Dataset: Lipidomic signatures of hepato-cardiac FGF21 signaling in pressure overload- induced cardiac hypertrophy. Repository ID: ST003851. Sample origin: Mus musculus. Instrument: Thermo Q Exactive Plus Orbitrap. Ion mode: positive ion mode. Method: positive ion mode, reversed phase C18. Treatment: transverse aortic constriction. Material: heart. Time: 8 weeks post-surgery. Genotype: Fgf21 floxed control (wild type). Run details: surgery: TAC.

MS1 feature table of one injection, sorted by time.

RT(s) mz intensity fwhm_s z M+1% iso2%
808 213.1236 6.4e5 18 - - -
808 254.1500 5.4e5 18 - - -
813 642.6306 1.1e6 35 - - -
813 685.6253 1.0e6 35 - - -
813 749.5462 6.7e5 63 - - -
815 239.1584 6.8e5 29 - - -
821 154.1422 7.7e5 366 - - -
821 262.1551 6.2e5 79 - - -
821 335.2442 5.6e5 26 - - -
824 157.1700 7.1e5 44 - - -
824 245.1942 5.4e5 11 - - -
826 722.5282 6.6e5 46 - - -
826 183.1573 6.3e5 219 - - -
826 279.1816 6.2e5 18 - - -
826 256.1656 6.1e5 16 - - -
826 272.2121 5.0e5 9 - - -
828 269.1761 7.3e5 44 - - -
828 293.2448 7.2e5 22 - - -
831 197.2015 8.0e5 81 - - -
831 844.6805 6.8e5 7 - - -
831 307.2128 6.7e5 49 - - -
833 663.4546 7.9e5 55 - - -
835 310.2126 5.2e5 11 - - -
837 340.3939 5.6e5 16 - - -
837 295.2492 5.3e5 16 - - -
840 162.1125 1.2e6 73 - - -
842 223.1555 6.9e5 47 - - -
842 163.1080 5.7e5 16 - - -
842 173.1077 5.4e5 9 - - -
844 666.6408 8.0e5 60 - - -
846 170.1371 6.8e5 72 - - -
848 193.1612 6.4e5 20 - - -
849 152.1436 6.7e5 306 - - -
849 214.1915 5.8e5 14 - - -
851 331.2493 7.2e5 156 - - -
851 257.1496 6.4e5 65 - - -
851 238.1994 5.6e5 36 - - -
851 183.1573 5.4e5 11 - - -
853 254.1500 7.2e5 36 - - -
853 275.1755 6.6e5 59 - - -
